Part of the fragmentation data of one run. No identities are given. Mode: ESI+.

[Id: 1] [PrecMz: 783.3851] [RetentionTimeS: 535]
mass height
403.1870 100
404.1877 41
700.2087 18
690.6496 15
700.6943 14
705.6523 14
730.8117 14
158.9616 14
299.0399 14
535.6630 13
651.1046 13
634.7227 13
659.2819 13
686.7245 13
292.0138 12
655.2804 12
733.1920 12
735.7156 12

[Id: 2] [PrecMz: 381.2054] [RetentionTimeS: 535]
mass height
381.2057 100
325.1433 16
339.1604 9
283.0927 6
255.1009 6
271.0924 5
269.0781 5
353.2114 5
353.1696 4
313.1390 4
226.0577 4
281.1535 4
297.1433 4
265.0937 3
351.1601 3
354.2049 3
241.0864 3
271.1366 3

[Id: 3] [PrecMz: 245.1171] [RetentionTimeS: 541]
mass height
245.1200 100
191.0877 14
159.0763 11
207.9278 11
160.0535 10
212.1437 10
218.9478 10
194.1297 9
178.0523 9
189.9121 9
200.9444 8
220.9324 8
186.0621 8
198.1032 7
188.0693 7
179.9899 6
237.0536 6
189.0481 6

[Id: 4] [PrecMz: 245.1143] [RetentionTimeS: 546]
mass height
245.1161 100
221.1482 32
162.9958 19
121.1080 17
174.9662 16
220.8981 15
210.0655 15
137.9653 14
170.0232 12
217.0451 12
203.8499 12
190.1399 11
158.0761 10
241.9386 9
215.0676 9
221.9542 9
240.9521 9
210.9258 9

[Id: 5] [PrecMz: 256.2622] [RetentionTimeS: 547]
mass height
256.2596 100
252.9461 15
141.0208 6
217.0498 5
233.1171 5
249.9087 5
254.2487 5
203.0362 5
189.0520 4
229.9113 4
238.9412 4
128.1010 4
198.9134 4
218.9499 4
231.9701 4
117.9551 4
169.0604 4
239.9390 4

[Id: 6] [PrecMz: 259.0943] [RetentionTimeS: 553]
mass height
259.0971 100
234.9401 24
252.9520 24
229.0452 13
227.0645 11
217.0488 11
243.0619 9
145.0662 8
236.8061 7
203.1866 6
219.0168 6
210.1055 6
205.0481 6
248.9470 6
216.9294 5
229.0850 5
242.1233 5
190.0613 5

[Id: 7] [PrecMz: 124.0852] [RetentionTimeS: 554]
mass height
124.0859 100
122.1595 6
102.9680 4
97.0749 4
115.9618 3

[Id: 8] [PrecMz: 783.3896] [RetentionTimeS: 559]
mass height
403.1860 100
335.1247 40
404.1907 24
334.1172 18
336.1265 8
783.3843 7
405.1964 4
444.2160 2
313.1436 2
488.1846 1
337.1332 1
319.0908 1

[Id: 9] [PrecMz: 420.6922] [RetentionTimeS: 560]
mass height
341.1222 100
350.1267 58
332.1179 36
332.3420 15
408.8702 14
341.3489 11
313.1258 10
342.1171 10
214.0526 9
203.0645 9
366.1582 8
419.1502 8
339.9948 8
280.1140 7
300.9025 7
353.8749 7
258.9424 6
372.1798 6

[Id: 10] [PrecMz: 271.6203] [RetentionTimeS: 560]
mass height
212.0696 100
203.0643 82
226.0787 43
215.0754 33
224.0778 19
235.0865 18
176.0448 9
184.0368 9
200.0532 7
221.0712 7
214.7490 7
236.0888 6
175.0284 6
223.0663 6
205.0586 6
191.0376 5
212.1546 5
225.1431 5

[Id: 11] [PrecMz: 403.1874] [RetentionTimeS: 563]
mass height
403.1837 100
335.1241 71
334.1187 43
392.4091 18
326.9046 17
387.9300 14
313.9204 13
357.8568 12
345.8704 11
371.2052 11
275.0717 10
360.8663 10
383.8433 10
330.0300 10
332.8521 10
394.8390 10
376.8377 10
309.1496 9

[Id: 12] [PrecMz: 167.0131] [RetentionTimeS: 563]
mass height
84.9593 100
143.9939 83
125.9885 80
162.0050 31
153.0024 26
120.9772 18
125.0826 17
85.9624 12
124.0817 12
149.0092 11
161.9826 6
126.0629 5

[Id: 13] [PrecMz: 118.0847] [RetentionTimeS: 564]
mass height
118.0852 100
76.9294 13

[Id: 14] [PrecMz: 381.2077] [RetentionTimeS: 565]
mass height
313.1410 100
257.0803 36
215.0691 18
314.1354 10
313.0620 10
328.8803 10
352.8871 9
219.9718 8
258.0880 8
310.8384 6
356.2031 6
257.0363 6
350.8626 6
322.3790 5
327.9955 5
148.0864 5
229.0871 5
278.0605 5

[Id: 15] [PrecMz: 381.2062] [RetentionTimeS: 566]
mass height
313.1420 100
257.0808 67
314.1426 16
215.0311 15
215.0686 8
258.0816 8
381.2059 6
229.0438 4
271.0912 4
178.0597 4
111.0883 4
310.1871 4
197.0214 4
175.0374 4
216.0250 4
326.8968 4
159.0465 3
345.7524 3

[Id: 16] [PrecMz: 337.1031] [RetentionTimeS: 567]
mass height
337.1078 100
267.9118 22
309.1163 15
316.8842 14
314.3714 14
288.1407 13
294.1043 12
249.8423 12
290.9061 12
303.1508 12
295.1628 11
131.0824 11
334.9265 10
297.8674 9
317.0025 9
335.3019 9
281.6906 9
308.9055 9

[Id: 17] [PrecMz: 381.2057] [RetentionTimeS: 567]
mass height
313.1409 100
257.0795 73
381.2046 17
314.1438 13
215.0302 13
258.0801 9
379.0663 5
215.0706 4
201.0883 4
301.3739 3
338.9028 3
146.0639 3
314.0917 3
216.0377 3
256.0528 3
361.9300 3
315.1457 3
291.8907 3

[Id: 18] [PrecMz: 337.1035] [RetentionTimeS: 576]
mass height
337.1042 100
323.3850 16
252.9333 16
129.9965 15
227.9880 13
257.8719 12
276.8717 12
229.0390 12
325.3914 11
318.9021 11
233.0701 10
274.8822 10
280.9051 10
211.0549 10
266.2794 10
310.8968 10
312.8672 9
312.9695 9

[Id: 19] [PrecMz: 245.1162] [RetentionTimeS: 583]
mass height
245.1167 100
221.1483 25
203.1386 23
212.1426 21
231.9141 15
217.1342 14
155.9694 14
224.1502 14
201.1318 13
199.0080 13
156.8851 11
189.0457 11
227.0544 11
214.0644 10
85.0637 10
238.9144 10
187.0404 9
203.8905 9

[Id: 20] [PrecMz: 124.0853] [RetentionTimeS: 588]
mass height
124.0862 100
84.9592 10
84.9475 9
115.9614 9
116.9696 8
96.0799 7
107.0299 5

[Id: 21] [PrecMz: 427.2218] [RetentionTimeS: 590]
mass height
427.2244 100
385.8926 13
166.9585 11
381.0077 11
213.0413 10
145.1083 9
345.9402 9
396.3426 9
284.8288 9
316.3699 8
399.3582 8
288.9036 8
288.9232 8
374.0423 8
416.4568 8
379.0568 8
381.2003 8
228.0440 7

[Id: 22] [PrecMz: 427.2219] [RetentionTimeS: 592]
mass height
427.2213 100
367.3628 23
385.3358 17
382.2071 16
381.3372 15
383.9370 15
384.4335 15
239.0920 13
369.8687 13
408.0626 13
400.3365 12
292.0371 12
348.9579 12
398.8595 12
421.0006 12
379.8665 12
424.2651 12
402.0988 11

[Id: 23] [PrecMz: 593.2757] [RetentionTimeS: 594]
mass height
593.2750 100
533.2509 9
445.2005 5
461.2333 5
460.2277 5
505.2205 4
534.2584 4
431.1823 2
506.2170 2
432.1924 2
505.2578 2
446.2126 2
459.2104 2
565.2905 2
433.2365 2
419.2130 2
434.2496 2
462.2244 1

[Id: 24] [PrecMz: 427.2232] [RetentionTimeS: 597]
mass height
427.2238 100
265.0781 10
185.7940 6
363.2437 6
272.9352 5
190.0487 5
272.8322 5
383.7993 5
256.1058 5
361.3481 5
370.8710 5
377.6940 5
91.0019 4
282.9376 4
119.0449 4
362.0010 4
386.7466 4
290.8992 4

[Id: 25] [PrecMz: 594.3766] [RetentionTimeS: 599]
mass height
594.3831 100
568.2880 10
428.8398 10
525.0075 9
533.2486 9
436.7536 9
524.8460 9
385.7406 9
199.1252 8
555.7629 8
307.9097 8
416.7512 8
424.2614 7
485.8216 7
516.9708 7
368.2620 7
431.1934 7
489.2249 7

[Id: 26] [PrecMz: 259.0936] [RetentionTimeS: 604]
mass height
259.0925 100
252.9480 24
234.9429 15
257.2459 13
229.0399 10
244.0691 9
227.0767 9
183.1071 7
219.9936 5
234.8989 5
187.0361 5
108.0840 5
255.1130 5
83.0877 4
148.1115 4
235.8942 4
201.0563 4
203.0264 4

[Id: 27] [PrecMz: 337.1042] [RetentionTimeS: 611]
mass height
337.1005 100
247.0275 11
314.7199 11
312.9191 10
232.2178 10
335.1428 8
229.1047 8
183.1681 7
331.1117 7
157.9820 7
291.1355 7
232.9292 6
249.2539 6
288.8606 6
294.9588 6
313.1953 6
334.8774 6
218.1310 6

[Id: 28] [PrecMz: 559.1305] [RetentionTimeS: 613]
mass height
559.1301 100
535.5529 7
175.1545 7
83.0220 6
377.3530 6
459.3206 5
541.7352 5
348.1621 5
513.3143 5
445.7910 5
484.4868 5
177.0002 4
295.9758 4
500.0675 4
370.8849 4
473.7662 4
478.7841 4
510.0082 4

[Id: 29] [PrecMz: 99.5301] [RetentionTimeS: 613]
mass height
97.0098 100
88.0175 68
97.0269 60
93.0580 58

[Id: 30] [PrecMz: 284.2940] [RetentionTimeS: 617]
mass height
284.2957 100
247.2484 14
279.9029 12
260.9083 11
203.9103 10
237.9257 10
135.1190 9
205.0449 9
266.1076 9
238.9157 9
112.1074 8
280.9095 8
242.0443 7
253.8870 7
238.8773 6
267.1209 6
192.8670 6
261.8941 6

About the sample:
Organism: Citrus sinensis
MS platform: maXis 4G
Preparation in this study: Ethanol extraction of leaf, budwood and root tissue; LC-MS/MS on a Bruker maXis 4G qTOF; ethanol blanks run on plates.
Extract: ethanol
Material: Budwood
Genotype: rootstock Sour Orange
Disease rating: 3
Setting: orchard grove
Strain: Parson Brown scion
Health: Sick
Study: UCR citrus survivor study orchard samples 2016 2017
